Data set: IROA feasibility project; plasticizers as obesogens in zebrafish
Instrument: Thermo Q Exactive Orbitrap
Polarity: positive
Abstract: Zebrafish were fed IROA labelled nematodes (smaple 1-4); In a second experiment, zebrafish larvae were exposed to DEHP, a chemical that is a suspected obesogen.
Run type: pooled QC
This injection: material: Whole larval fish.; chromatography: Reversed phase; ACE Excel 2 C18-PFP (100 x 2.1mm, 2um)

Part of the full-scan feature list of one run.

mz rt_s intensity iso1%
178.029 39 1.7e6 -
195.004 39 1.6e6 4
231.043 39 1.0e6 5
283.056 39 8.8e5 6
90.977 39 8.5e5 -
127.017 39 7.7e5 -
142.990 39 6.5e5 -
247.017 39 3.8e5 7
230.042 39 3.5e5 -
351.043 39 3.4e5 8
210.977 39 3.3e5 -
163.056 39 1.4e7 4
89.069 39 7.5e6 5
162.055 39 4.5e6 -
111.043 39 4.2e6 2
215.070 39 1.3e6 6
100.056 39 1.2e6 -
110.042 39 1.1e6 -
267.082 39 1.0e6 7
319.095 39 8.6e5 10
75.003 39 7.5e5 -
335.070 39 6.9e5 9
371.110 39 5.8e5 9
214.069 39 5.5e5 -
161.054 39 5.3e5 -
88.068 39 5.3e5 -
266.081 39 5.1e5 -
318.095 39 4.8e5 -
387.082 39 4.5e5 9
82.026 39 3.8e5 -
370.109 39 3.6e5 -
282.056 39 3.5e5 -
334.071 39 3.4e5 -
168.093 40 4.2e5 -
162.085 40 8.1e5 6
176.101 40 5.4e5 7
118.066 40 3.4e5 -
209.090 40 2.4e6 7
199.125 40 6.2e5 7
229.082 40 4.2e5 8
187.135 40 3.8e5 -
247.039 40 3.7e5 -
193.116 41 8.2e6 7
156.077 41 7.6e6 7
181.127 41 5.3e5 6
124.095 41 4.7e5 7
192.109 41 4.4e5 -
192.115 41 4.2e5 -
122.027 41 4.2e5 -
223.074 41 5.8e6 8
241.030 41 4.8e6 6
106.050 41 3.5e6 3
151.555 41 8.5e5 -
127.080 41 6.7e5 -
142.550 41 6.0e5 -
76.039 41 5.9e5 -
379.215 41 5.6e5 15
112.058 41 4.2e5 -
154.058 41 4.2e5 -
271.059 41 3.5e5 6
175.118 41 1.1e7 6
204.135 41 1.5e6 7
83.060 41 1.2e6 6
187.108 41 1.1e6 6
132.071 41 5.4e5 -
132.030 41 5.0e5 -
140.053 41 3.6e5 5
126.022 42 2.6e6 2
134.044 42 4.1e6 4
116.034 42 3.4e5 6
170.092 43 2.5e7 7
227.113 43 3.3e6 9
124.087 43 5.5e5 -
90.055 43 3.5e6 3
262.996 43 2.3e6 9
235.002 43 8.3e5 7
281.008 43 5.4e5 9
120.065 44 4.4e6 -
114.060 44 3.6e6 -
172.956 44 4.9e5 4
114.562 44 3.7e5 -
132.065 44 9.1e6 5
198.086 44 3.8e5 10
102.055 44 4.6e5 5
241.129 45 3.0e6 11
121.069 45 2.1e7 1
148.060 45 9.6e6 6
212.102 45 3.3e6 9
121.570 45 2.2e6 1
130.050 45 1.0e6 5
176.103 46 9.0e6 6
159.076 46 2.0e6 6
120.102 46 8.1e5 9
140.068 48 8.1e5 6
158.961 48 6.4e5 -
87.044 48 6.3e5 5
86.060 48 4.4e5 5
104.070 48 1.3e7 5
90.526 48 6.7e6 0
81.521 48 4.6e5 -
116.070 50 2.0e7 6
182.985 52 1.5e6 -
135.096 53 2.4e7 4
162.076 53 7.4e6 6
141.959 53 2.2e6 -
157.078 53 7.1e5 5
144.065 53 5.4e5 6
132.077 53 4.4e5 5
79.018 54 2.0e6 -
114.066 55 2.2e7 5
104.070 55 7.8e6 5
249.106 55 2.1e6 8
227.125 55 1.8e6 8
152.022 55 3.7e5 -
136.048 55 2.8e6 4
102.034 56 5.1e5 -
139.042 57 2.2e6 4
161.024 57 9.8e5 4
269.062 61 4.3e6 9
112.032 61 3.6e6 -
89.030 61 2.2e6 -
135.035 61 1.9e6 -
136.043 61 1.5e6 5
140.068 61 6.9e5 -
180.032 61 3.7e5 6
113.030 61 3.4e5 -
159.969 64 1.3e6 -
118.086 66 1.7e7 6
72.081 66 9.9e5 5
91.027 67 4.7e5 -
70.013 67 5.4e5 -
99.531 76 4.1e6 -
162.998 76 3.5e5 -
102.034 80 7.5e5 -
150.058 83 1.1e7 5
133.032 83 1.3e6 5
104.053 83 5.2e5 5
129.052 86 3.7e5 5
227.076 96 3.7e5 9
105.037 96 1.2e6 5
143.996 98 1.1e6 -
139.982 98 8.0e5 -
88.023 99 2.0e6 -
84.960 99 5.1e5 -
128.019 99 3.4e5 -
393.045 102 5.9e5 13
140.068 105 3.6e5 5
276.986 108 3.7e5 7
287.980 108 5.2e5 12
145.513 108 5.2e6 -
154.518 108 5.0e6 11
131.515 108 4.5e5 -
166.026 109 8.0e5 -
146.014 109 5.1e5 -
219.994 109 4.7e5 -
615.033 109 5.4e5 -
212.007 109 1.0e7 15
224.076 109 5.9e5 11
238.092 109 4.8e6 -
217.021 109 1.1e6 13
438.980 109 7.6e5 17
409.018 109 4.2e5 -
111.008 110 4.0e6 6
199.054 110 1.4e6 -
253.066 110 4.4e5 -
145.023 110 9.9e5 -
215.016 110 7.1e7 7
129.018 110 6.3e7 6
210.060 110 5.5e7 7
147.029 110 2.8e7 5
175.024 110 2.6e7 7
193.034 110 1.5e7 7
308.020 110 1.3e7 20
139.002 110 1.2e7 7
157.013 110 1.1e7 7
221.036 110 6.6e6 -
134.035 110 5.9e6 -
216.081 110 5.1e6 -
407.042 110 4.9e6 15
152.045 110 2.7e6 -
181.043 110 2.4e6 -
230.990 110 1.5e6 8
163.033 110 1.0e6 -
423.007 110 9.1e5 13
116.024 110 3.9e5 -
311.031 110 3.3e6 6
413.061 110 8.8e5 8
226.055 110 6.5e5 4
437.970 110 5.9e5 -
311.531 110 5.3e5 39
239.095 110 4.8e5 -
87.007 110 4.4e5 -
83.060 111 1.5e6 -
244.112 111 4.3e5 -
189.004 111 5.1e5 18
148.523 111 4.8e5 -
136.508 111 8.1e5 -
122.510 111 6.7e5 -
157.528 112 4.7e5 -
157.020 112 9.0e5 12
